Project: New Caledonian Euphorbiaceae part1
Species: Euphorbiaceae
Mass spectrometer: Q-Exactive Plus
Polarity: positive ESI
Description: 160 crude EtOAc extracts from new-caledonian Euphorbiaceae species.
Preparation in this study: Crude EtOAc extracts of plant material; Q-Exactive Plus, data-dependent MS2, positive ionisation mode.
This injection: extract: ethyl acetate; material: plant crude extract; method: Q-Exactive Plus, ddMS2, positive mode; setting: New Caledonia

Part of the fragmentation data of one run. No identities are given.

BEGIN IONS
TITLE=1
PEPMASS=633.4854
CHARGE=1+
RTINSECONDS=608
147.0413 14
203.1037 2
204.1119 86
205.1155 7
367.1878 16
451.3561 6
633.4849 100
END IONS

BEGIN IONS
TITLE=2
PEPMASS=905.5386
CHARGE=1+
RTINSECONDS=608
461.2318 13
473.2352 10
533.2555 30
575.2650 10
593.2758 38
607.2911 18
827.5449 12
845.5216 100
846.5236 30
905.5427 39
END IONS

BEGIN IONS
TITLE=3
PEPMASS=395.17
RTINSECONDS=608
57.0705 4
69.0704 4
81.0703 5
83.0860 4
95.0860 5
98.0967 100
109.1014 3
159.1167 4
182.1538 18
311.1170 54
END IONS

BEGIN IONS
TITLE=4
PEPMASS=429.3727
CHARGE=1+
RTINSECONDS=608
57.0706 18
71.0861 14
85.1016 8
149.0959 10
163.1116 16
164.0831 8
165.0909 100
177.0909 13
191.1065 13
205.1222 13
END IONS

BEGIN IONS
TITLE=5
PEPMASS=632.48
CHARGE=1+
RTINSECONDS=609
81.0702 5
90.9089 3
95.0858 5
147.0413 15
199.1689 6
204.1118 100
311.2935 7
365.1681 4
367.1882 7
451.3532 15
END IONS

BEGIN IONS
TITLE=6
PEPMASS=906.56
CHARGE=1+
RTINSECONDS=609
461.2322 25
533.2545 54
534.2585 33
593.2758 62
594.2788 36
827.5463 39
828.5488 37
845.5255 83
846.5281 100
906.5510 44
END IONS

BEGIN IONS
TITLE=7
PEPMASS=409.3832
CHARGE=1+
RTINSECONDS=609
69.0704 27
81.0703 38
95.0859 100
107.0858 23
109.1014 61
121.1012 39
123.1168 35
135.1168 30
137.1322 35
149.1323 24
END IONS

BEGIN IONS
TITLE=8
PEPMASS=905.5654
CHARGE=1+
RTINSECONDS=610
461.2337 18
473.2333 16
533.2551 47
575.2657 18
593.2760 54
607.2911 15
827.5468 47
845.5277 100
846.5317 32
887.5684 28
END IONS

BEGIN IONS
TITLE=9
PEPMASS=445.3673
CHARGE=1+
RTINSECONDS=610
57.0706 33
69.0705 55
71.0862 32
83.0861 39
97.1016 31
151.0754 36
179.0700 35
201.0909 100
202.0981 31
220.1091 34
END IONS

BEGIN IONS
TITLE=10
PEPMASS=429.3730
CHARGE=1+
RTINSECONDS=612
57.0706 16
71.0861 12
85.1017 7
149.0961 9
163.1117 15
164.0831 7
165.0910 100
177.0909 13
191.1067 12
205.1221 12
END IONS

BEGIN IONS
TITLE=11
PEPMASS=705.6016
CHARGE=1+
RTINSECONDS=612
69.0707 2
81.0703 2
123.0461 1
161.1326 1
284.2107 1
468.4127 2
613.8206 1
705.6017 100
END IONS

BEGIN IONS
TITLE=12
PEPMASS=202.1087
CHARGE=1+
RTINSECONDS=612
68.0501 5
79.0294 5
93.0452 6
120.0557 15
121.0640 5
134.0711 4
161.0821 100
162.0868 4
179.0921 6
202.1107 10
END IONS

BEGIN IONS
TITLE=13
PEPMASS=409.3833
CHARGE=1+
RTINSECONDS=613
81.0704 54
95.0859 100
107.0857 31
109.1014 88
121.1010 38
123.1167 49
135.1169 35
137.1323 46
149.1322 36
163.1480 30
END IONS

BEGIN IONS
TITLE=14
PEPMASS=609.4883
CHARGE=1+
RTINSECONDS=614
69.0703 5
81.0703 4
95.0857 4
111.0442 13
145.1009 5
163.1115 5
165.0907 100
181.1219 12
203.1060 7
217.1222 5
END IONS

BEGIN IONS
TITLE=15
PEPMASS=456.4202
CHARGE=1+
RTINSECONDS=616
57.0705 3
60.0450 13
70.0656 5
81.0703 19
93.0703 4
95.0858 5
107.0857 3
109.1013 4
147.1166 4
456.4197 100
END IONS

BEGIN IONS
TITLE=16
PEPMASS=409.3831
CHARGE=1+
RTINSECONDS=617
81.0704 50
95.0859 100
107.0859 30
109.1015 77
121.1013 36
123.1170 43
135.1167 31
137.1325 62
149.1325 33
231.2106 30
END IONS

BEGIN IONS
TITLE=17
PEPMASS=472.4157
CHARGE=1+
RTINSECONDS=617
58.0296 18
81.0704 25
95.0856 11
109.1017 10
145.1012 9
159.1168 11
395.3687 13
454.4044 100
455.4092 22
472.4149 88
END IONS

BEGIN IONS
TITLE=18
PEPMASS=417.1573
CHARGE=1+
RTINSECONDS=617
98.0967 24
150.0674 2
151.0755 4
182.1538 11
236.0098 4
336.1693 1
338.1824 1
400.1290 1
417.1564 100
END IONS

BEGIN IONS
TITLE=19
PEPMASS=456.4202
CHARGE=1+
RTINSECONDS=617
57.0706 4
60.0450 17
70.0657 8
71.0860 6
81.0703 29
93.0702 5
95.0858 8
107.0856 5
109.1013 4
456.4196 100
END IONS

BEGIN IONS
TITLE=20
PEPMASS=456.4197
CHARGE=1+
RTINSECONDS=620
60.0450 12
70.0656 6
71.0860 4
81.0702 22
93.0701 4
95.0859 4
107.0856 4
109.1013 4
438.4081 4
456.4193 100
END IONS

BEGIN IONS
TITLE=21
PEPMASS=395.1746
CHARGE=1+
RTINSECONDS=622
57.0704 4
81.0703 4
98.0966 100
99.1002 3
159.1168 4
182.1536 18
311.1166 55
312.1201 3
395.1718 3
END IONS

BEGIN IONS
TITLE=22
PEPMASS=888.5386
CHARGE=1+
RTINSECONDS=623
477.1905 49
537.2117 27
549.2134 52
550.2137 14
551.2252 34
580.1943 12
581.2010 100
582.1996 17
609.2319 28
610.2407 45
END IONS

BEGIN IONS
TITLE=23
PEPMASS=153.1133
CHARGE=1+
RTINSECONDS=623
59.0610 13
68.0500 12
70.0657 20
95.0607 29
110.0714 16
111.0800 12
111.0918 30
112.0872 73
136.0868 64
153.1131 100
END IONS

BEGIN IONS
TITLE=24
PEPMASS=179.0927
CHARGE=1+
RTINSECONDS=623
56.0137 23
95.0607 22
97.0399 15
110.0714 8
136.0871 12
137.0820 100
138.1024 6
161.0815 6
162.1022 6
179.0935 15
END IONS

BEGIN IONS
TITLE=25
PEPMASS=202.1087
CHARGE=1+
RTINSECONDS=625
79.0295 6
93.0449 6
120.0556 14
121.0633 4
134.0711 4
161.0819 100
162.0866 5
175.0970 3
179.0924 4
202.1088 12
END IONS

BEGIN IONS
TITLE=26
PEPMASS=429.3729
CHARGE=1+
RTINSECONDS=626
57.0706 19
71.0861 12
95.0858 7
149.0959 10
163.1116 13
164.0829 10
165.0909 100
177.0908 13
191.1065 11
205.1225 13
END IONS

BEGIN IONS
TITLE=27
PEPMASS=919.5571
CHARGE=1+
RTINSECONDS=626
475.2100 31
477.2702 47
491.2434 100
503.2448 42
518.2310 43
519.2804 62
531.2398 25
535.2641 37
549.2501 22
563.2654 75
END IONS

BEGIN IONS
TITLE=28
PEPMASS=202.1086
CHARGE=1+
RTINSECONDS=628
79.0295 6
93.0450 6
119.0602 3
120.0557 17
121.0637 4
134.0710 4
161.0820 100
162.0868 5
179.0926 5
202.1086 16
END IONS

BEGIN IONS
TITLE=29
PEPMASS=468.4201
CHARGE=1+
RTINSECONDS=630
69.0704 71
81.0703 100
84.0812 55
93.0703 21
95.0858 49
107.0857 33
109.1014 36
121.1012 23
135.1169 20
468.4215 30
END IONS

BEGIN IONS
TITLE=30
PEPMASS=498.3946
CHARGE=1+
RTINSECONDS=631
69.0704 18
81.0703 26
95.0859 17
121.1012 19
190.1586 16
204.1745 100
272.2367 25
466.3676 26
480.3836 38
498.3952 48
END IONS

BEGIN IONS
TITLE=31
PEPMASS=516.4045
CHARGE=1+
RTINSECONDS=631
81.0703 25
107.0858 21
110.0966 17
150.1275 17
165.1516 21
190.1587 22
204.1745 100
236.2006 44
272.2371 18
484.3789 38
END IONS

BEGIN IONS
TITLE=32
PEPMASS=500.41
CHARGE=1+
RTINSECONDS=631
69.0704 35
81.0703 43
95.0857 29
107.0857 30
108.0810 38
133.1010 32
150.1275 100
204.1745 78
205.1779 25
500.4104 38
END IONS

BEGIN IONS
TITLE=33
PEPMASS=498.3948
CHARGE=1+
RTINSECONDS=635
69.0705 20
81.0703 27
95.0858 19
107.0858 18
121.1013 21
204.1745 100
272.2368 25
466.3681 30
480.3837 31
498.3953 52
END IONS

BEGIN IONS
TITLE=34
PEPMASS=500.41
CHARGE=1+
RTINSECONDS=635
69.0706 34
81.0705 44
93.0704 30
95.0860 37
107.0857 31
108.0811 42
133.1016 33
150.1278 100
204.1749 64
482.3983 35
END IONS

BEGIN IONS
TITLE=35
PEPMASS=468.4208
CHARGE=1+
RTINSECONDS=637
67.0549 28
69.0705 66
81.0704 100
84.0813 64
95.0860 58
107.0859 26
109.1014 40
121.1012 26
135.1168 24
468.4257 33
END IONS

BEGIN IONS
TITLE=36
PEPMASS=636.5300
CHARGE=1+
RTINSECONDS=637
81.0702 9
95.0861 15
107.0852 9
109.1015 11
121.1013 8
149.1334 7
161.1326 7
233.7477 7
636.5274 100
END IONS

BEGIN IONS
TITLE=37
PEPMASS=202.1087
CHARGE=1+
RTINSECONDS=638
79.0295 6
93.0449 5
120.0555 16
121.0632 3
134.0711 4
161.0819 100
162.0871 4
175.0978 3
179.0924 5
202.1085 15
END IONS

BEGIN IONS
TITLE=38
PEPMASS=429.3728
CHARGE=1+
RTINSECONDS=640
57.0706 17
71.0861 12
95.0857 7
149.0961 9
163.1116 15
164.0831 9
165.0909 100
177.0912 12
191.1064 15
205.1221 12
END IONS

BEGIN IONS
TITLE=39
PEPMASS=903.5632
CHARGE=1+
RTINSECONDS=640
459.2173 25
460.2252 100
461.2305 31
492.2522 65
505.2209 29
519.2385 58
520.2447 25
533.2549 20
547.2714 20
825.5303 21
END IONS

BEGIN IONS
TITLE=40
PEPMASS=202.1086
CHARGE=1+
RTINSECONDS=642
79.0293 6
93.0450 5
119.0605 4
120.0557 15
121.0636 5
134.0711 4
161.0820 100
162.0867 4
179.0926 6
202.1085 15
END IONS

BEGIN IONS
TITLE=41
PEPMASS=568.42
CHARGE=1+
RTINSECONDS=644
81.0702 41
95.0857 59
107.0856 53
109.1012 48
119.0853 53
121.1012 52
145.1008 46
157.1015 43
171.1166 38
205.1587 100
END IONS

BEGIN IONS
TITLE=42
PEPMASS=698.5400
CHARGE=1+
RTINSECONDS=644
81.0707 2
203.1036 4
239.1252 29
240.1295 5
311.2938 3
317.1722 100
318.1759 22
335.1848 5
END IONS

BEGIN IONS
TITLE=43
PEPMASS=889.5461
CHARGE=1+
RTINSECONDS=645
487.2118 16
489.2311 5
505.2232 16
517.2240 17
523.2368 5
533.2176 100
534.2185 16
551.2264 8
561.2122 24
593.2371 18
END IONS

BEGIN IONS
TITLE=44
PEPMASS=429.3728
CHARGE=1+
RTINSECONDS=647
57.0705 19
71.0861 14
95.0860 8
149.0957 11
163.1116 14
164.0831 8
165.0908 100
177.0907 13
191.1066 14
205.1217 13
END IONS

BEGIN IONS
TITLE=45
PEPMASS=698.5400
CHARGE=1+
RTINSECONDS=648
81.0702 2
203.1041 11
221.1142 2
230.2020 3
239.1248 77
240.1282 9
311.2930 10
317.1718 100
318.1749 20
335.1819 5
END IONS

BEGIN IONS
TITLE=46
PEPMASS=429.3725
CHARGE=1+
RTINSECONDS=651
57.0705 15
71.0860 15
95.0857 7
149.0958 11
163.1115 15
164.0829 8
165.0907 100
177.0907 11
191.1063 14
205.1221 15
END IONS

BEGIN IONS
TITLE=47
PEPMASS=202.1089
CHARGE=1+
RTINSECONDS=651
79.0297 6
93.0451 5
120.0559 15
121.0640 3
134.0716 3
161.0822 100
162.0866 3
175.0985 2
179.0935 5
202.1088 13
END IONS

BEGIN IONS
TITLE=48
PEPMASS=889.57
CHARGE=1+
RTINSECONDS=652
460.2190 36
474.2374 30
533.2575 40
534.2579 66
576.2684 31
593.2751 49
594.2783 80
828.5495 100
829.5539 57
889.5711 51
END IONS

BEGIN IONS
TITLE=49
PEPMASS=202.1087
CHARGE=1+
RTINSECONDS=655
79.0295 4
93.0452 6
119.0604 4
120.0557 17
121.0634 5
134.0713 4
161.0820 100
162.0871 5
179.0922 6
202.1088 16
END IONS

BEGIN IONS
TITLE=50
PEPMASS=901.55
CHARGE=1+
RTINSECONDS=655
499.2128 25
517.2236 23
518.2272 6
529.2231 24
545.2183 100
546.2217 19
555.2025 8
563.2292 6
573.2130 25
605.2403 13
END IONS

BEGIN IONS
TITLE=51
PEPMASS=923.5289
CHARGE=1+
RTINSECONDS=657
551.2050 100
552.2099 15
569.2167 6
585.2104 6
586.2161 5
595.1943 24
596.1936 5
601.2391 5
627.2198 7
645.2299 8
END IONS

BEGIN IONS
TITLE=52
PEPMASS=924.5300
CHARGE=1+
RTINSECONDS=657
551.2045 100
552.2083 55
553.2084 5
569.2128 6
570.2168 5
586.2164 5
595.1942 20
596.1972 13
627.2182 6
645.2350 8
END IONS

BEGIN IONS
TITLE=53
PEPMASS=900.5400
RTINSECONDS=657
499.2128 23
501.2344 5
517.2236 27
527.2079 5
529.2236 23
545.2184 100
555.2024 8
561.2129 8
573.2131 26
605.2390 12
END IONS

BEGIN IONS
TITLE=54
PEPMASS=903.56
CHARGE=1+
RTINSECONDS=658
499.2124 17
500.2173 25
517.2227 16
518.2269 24
529.2228 16
530.2269 25
545.2186 59
546.2217 100
547.2220 28
574.2166 29
END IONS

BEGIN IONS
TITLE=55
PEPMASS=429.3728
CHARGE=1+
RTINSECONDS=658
57.0707 16
71.0862 12
85.1017 8
149.0962 10
163.1116 15
164.0832 11
165.0911 100
177.0913 11
191.1066 11
205.1223 13
END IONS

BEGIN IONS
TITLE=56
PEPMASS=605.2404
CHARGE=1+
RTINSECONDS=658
471.2192 24
486.2064 12
499.2132 70
500.2246 13
501.2326 19
517.2239 32
529.2242 37
545.2190 100
546.2224 17
573.2131 20
END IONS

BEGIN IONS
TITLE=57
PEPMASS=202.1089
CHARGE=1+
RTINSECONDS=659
79.0295 3
93.0452 6
119.0607 3
120.0558 17
121.0637 3
134.0715 4
161.0823 100
162.0875 6
179.0934 5
202.1090 13
END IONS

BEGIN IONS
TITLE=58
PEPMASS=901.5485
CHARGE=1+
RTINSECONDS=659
499.2130 24
517.2239 24
518.2281 8
529.2238 22
535.2346 6
545.2188 100
546.2218 20
555.2027 9
573.2134 28
605.2395 13
END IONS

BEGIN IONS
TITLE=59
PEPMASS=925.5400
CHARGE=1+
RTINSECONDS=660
551.2061 64
552.2093 100
553.2122 31
570.2216 7
586.2144 7
587.2216 7
595.1969 13
596.1988 23
597.2003 8
646.2393 8
END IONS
